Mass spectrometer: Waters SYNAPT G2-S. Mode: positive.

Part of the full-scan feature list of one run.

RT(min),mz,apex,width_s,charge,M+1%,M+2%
3.18,219.065,2.3e3,4,-,-,-
3.18,189.054,2.2e3,4,-,-,-
3.18,875.207,1.7e3,4,1,62,-
3.18,151.112,1.5e3,6,-,-,-
3.18,253.144,1.4e3,5,-,-,-
3.18,137.060,1.1e3,6,-,-,-
3.18,194.066,1.0e3,4,-,-,-
3.18,201.055,9.9e2,4,-,-,-
3.18,473.053,8.5e2,4,-,-,-
3.18,503.085,7.6e2,4,-,-,-
3.18,265.083,7.1e2,7,-,-,-
3.18,161.060,7.0e2,4,-,-,-
3.18,234.149,5.7e2,20,-,-,-
3.18,135.044,5.4e2,4,-,-,-
3.18,891.180,4.9e2,4,-,-,-
3.18,254.142,4.5e2,9,-,-,-
3.18,410.181,4.4e2,5,-,-,-
3.20,269.136,2.0e3,4,-,-,-
3.20,260.102,1.7e3,4,-,-,-
3.20,211.132,1.1e3,4,-,-,-
3.20,147.117,1.1e3,8,-,-,-
3.20,394.150,7.3e2,4,-,-,-
3.20,333.143,6.3e2,10,-,-,-
3.20,513.071,6.0e2,4,-,-,-
3.20,262.143,4.4e2,7,-,-,-
3.21,259.097,4.3e3,6,-,-,-
3.21,240.159,3.8e3,7,1,15,-
3.21,165.127,9.9e2,13,-,-,-
3.23,163.112,6.2e3,5,1,12,-
3.23,121.101,3.6e3,5,-,-,-
3.23,260.126,3.1e3,5,-,-,-
3.23,273.076,2.9e3,5,-,-,-
3.23,110.060,2.8e3,5,-,-,-
3.23,191.143,2.6e3,5,-,-,-
3.23,135.117,2.3e3,5,-,-,-
3.23,119.086,1.4e3,6,-,-,-
3.23,273.112,1.4e3,5,-,-,-
3.23,145.101,1.1e3,8,-,-,-
3.23,294.110,1.1e3,4,-,-,-
3.23,209.154,9.9e2,6,-,-,-
3.23,220.133,6.4e2,5,-,-,-
3.26,285.076,6.2e3,12,1,18,-
3.26,309.178,5.3e3,5,-,-,-
3.26,287.197,4.0e3,5,-,-,-
3.26,287.055,1.9e3,5,-,-,-
3.26,291.121,1.0e3,4,-,-,-
3.26,1132.118,8.9e2,7,3,108,-
3.26,257.080,7.8e2,11,-,-,-
3.26,357.189,7.8e2,6,-,-,-
3.26,425.177,7.2e2,9,-,-,-
3.26,131.086,6.8e2,11,-,-,-
3.26,307.058,6.4e2,9,-,-,-
3.26,311.147,6.1e2,7,-,-,-
3.28,266.139,3.7e3,6,-,-,-
3.28,235.133,3.4e3,6,-,-,-
3.28,275.125,3.1e3,5,-,-,-
3.28,217.122,2.7e3,5,-,-,-
3.28,189.127,2.1e3,5,-,-,-
3.28,376.222,1.7e3,20,-,-,-
3.28,207.138,1.3e3,5,-,-,-
3.28,171.116,6.9e2,5,-,-,-
3.29,507.112,5.6e3,4,1,28,-
3.29,149.096,1.6e3,7,-,-,-
3.29,306.131,1.4e3,6,-,-,-
3.29,331.081,1.3e3,5,-,-,-
3.29,337.037,1.1e3,13,-,-,-
3.29,279.080,9.9e2,6,-,-,-
3.29,191.107,9.8e2,7,-,-,-
3.29,317.208,7.2e2,4,-,-,-
3.29,288.123,4.4e2,13,-,-,-
3.29,157.101,4.2e2,14,-,-,-
3.31,412.141,6.3e3,4,1,22,-
3.31,256.154,5.0e3,5,1,19,-
3.31,459.128,4.9e3,3,1,24,-
3.31,610.213,2.8e3,4,-,-,-
3.31,396.110,2.5e3,4,-,-,-
3.31,181.123,2.2e3,5,-,-,-
3.31,477.102,1.7e3,5,1,32,-
3.31,235.095,1.1e3,5,-,-,-
3.31,301.071,9.1e2,4,-,-,-
3.31,395.203,5.9e2,7,-,-,-
3.31,239.092,5.6e2,8,-,-,-
3.31,221.117,4.4e2,13,-,-,-
3.33,415.164,5.0e3,4,1,15,-
3.33,227.059,3.0e3,5,-,-,-
3.33,242.082,2.7e3,3,-,-,-
3.33,280.151,1.8e3,9,-,-,-
3.33,287.091,1.2e3,9,-,-,-
3.33,297.167,9.2e2,9,-,-,-
3.33,209.048,6.6e2,4,-,-,-
3.33,254.097,4.3e2,4,-,-,-
3.35,211.094,1.9e3,5,-,-,-
3.35,161.060,1.9e3,4,-,-,-
3.35,251.126,1.3e3,8,-,-,-
3.35,379.170,6.9e2,5,-,-,-
3.35,263.125,6.3e2,7,-,-,-
3.35,330.135,5.6e2,7,-,-,-
3.35,235.169,5.3e2,5,-,-,-
3.35,323.146,4.1e2,7,-,-,-
3.35,145.066,4.1e2,28,-,-,-
3.36,197.128,9.2e3,4,1,12,-
3.36,311.183,2.1e3,4,-,-,-
3.36,273.111,1.5e3,5,-,-,-
3.36,227.125,1.2e3,3,-,-,-
3.36,612.224,9.9e2,5,-,-,-
3.36,308.149,5.4e2,10,-,-,-
3.36,367.173,4.6e2,4,-,-,-
3.38,295.151,2.2e3,8,-,-,-
3.38,227.175,2.2e3,4,-,-,-
3.38,226.144,1.5e3,4,-,-,-
3.38,466.170,1.4e3,5,-,-,-
3.38,337.159,9.5e2,5,-,-,-
3.38,202.050,9.4e2,4,-,-,-
3.38,153.055,8.9e2,8,-,-,-
3.38,242.043,6.3e2,4,-,-,-
3.38,357.004,4.2e2,19,-,-,-
3.40,351.017,1.6e3,16,-,-,-
3.40,193.121,1.5e3,10,-,-,-
3.40,265.105,1.1e3,7,-,-,-
3.40,237.111,7.4e2,9,-,-,-
3.40,374.254,7.2e2,5,-,-,-
3.40,223.131,6.0e2,5,-,-,-
3.40,189.091,5.0e2,16,-,-,-
3.40,493.094,4.5e2,4,-,-,-
3.40,207.101,4.5e2,12,-,-,-
3.41,293.138,4.1e3,5,1,18,-
3.41,197.081,3.3e3,4,-,-,-
3.41,460.210,2.3e3,4,-,-,-
3.41,504.207,2.2e3,4,-,-,-
3.41,477.102,2.0e3,4,-,-,-
3.41,158.063,1.5e3,4,-,-,-
3.41,311.149,1.1e3,4,-,-,-
3.41,230.139,7.0e2,6,-,-,-
3.41,259.108,6.6e2,3,-,-,-
3.41,294.131,5.0e2,6,-,-,-
3.41,177.055,4.5e2,8,-,-,-
3.43,130.065,5.8e3,4,-,-,-
3.43,282.181,2.0e3,4,-,-,-
3.43,197.117,1.3e3,5,-,-,-
3.43,165.091,1.1e3,4,-,-,-
3.43,319.127,7.7e2,5,-,-,-
3.43,541.802,7.5e2,5,-,-,-
3.43,399.163,4.6e2,10,-,-,-
3.45,238.105,9.0e3,4,1,9,-
3.45,141.091,5.1e3,4,-,-,-
3.45,216.124,2.2e3,3,-,-,-
3.45,170.118,2.1e3,4,1,15,-
3.45,193.086,2.1e3,4,-,-,-
3.45,358.222,1.9e3,6,1,26,-
3.45,198.113,1.4e3,5,-,-,-
3.45,151.075,9.6e2,5,-,-,-
3.45,290.100,7.8e2,4,-,-,-
3.45,268.119,4.3e2,7,-,-,-
3.47,508.180,4.9e3,4,-,-,-
3.47,229.122,2.5e3,3,-,-,-
3.47,315.123,2.5e3,4,-,-,-
3.47,247.133,2.3e3,4,-,-,-
3.47,513.137,1.5e3,4,-,-,-
3.47,219.138,1.1e3,8,-,-,-
3.47,551.186,9.7e2,4,-,-,-
3.47,279.120,9.1e2,8,-,-,-
3.47,201.128,8.2e2,4,-,-,-
3.47,121.065,5.2e2,4,-,-,-
3.47,248.133,5.0e2,6,-,-,-
3.48,342.054,1.5e3,5,-,-,-
3.48,252.121,1.3e3,10,-,-,-
3.48,180.102,5.8e2,10,-,-,-
3.50,234.148,6.7e3,5,1,20,-
3.50,209.117,6.6e3,5,1,12,-
3.50,275.125,6.0e3,5,1,11,-
3.50,235.133,4.2e3,5,-,-,-
3.50,411.162,3.0e3,5,-,-,-
3.50,173.083,2.9e3,5,-,-,-
3.50,106.065,2.8e3,5,-,-,-
3.50,172.075,2.6e3,5,-,-,-
3.50,168.102,2.6e3,5,-,-,-
3.50,122.097,2.2e3,5,-,-,-
3.50,186.092,1.6e3,6,-,-,-
3.50,144.081,1.5e3,7,-,-,-
3.50,188.107,1.5e3,5,-,-,-
3.50,181.086,1.2e3,5,-,-,-
3.50,132.081,9.7e2,5,-,-,-
3.50,207.138,8.5e2,10,-,-,-
3.50,344.151,6.9e2,8,-,-,-
3.50,178.086,5.0e2,18,-,-,-
3.53,162.022,5.2e3,5,-,-,-
3.53,356.243,2.3e3,5,-,-,-
3.53,195.099,2.0e3,5,-,-,-
3.53,385.182,1.7e3,6,1,18,-
3.53,205.086,1.1e3,5,-,-,-
3.53,413.141,1.1e3,8,-,-,-
3.53,342.228,8.8e2,8,-,-,-
3.53,109.101,8.8e2,6,-,-,-
3.53,147.045,8.3e2,6,-,-,-
3.53,395.166,5.9e2,6,-,-,-
3.53,262.111,5.0e2,14,-,-,-
3.55,215.128,9.9e2,8,-,-,-
3.55,408.186,5.6e2,8,-,-,-
3.55,264.125,4.7e2,20,-,-,-
3.55,319.151,4.3e2,21,-,-,-
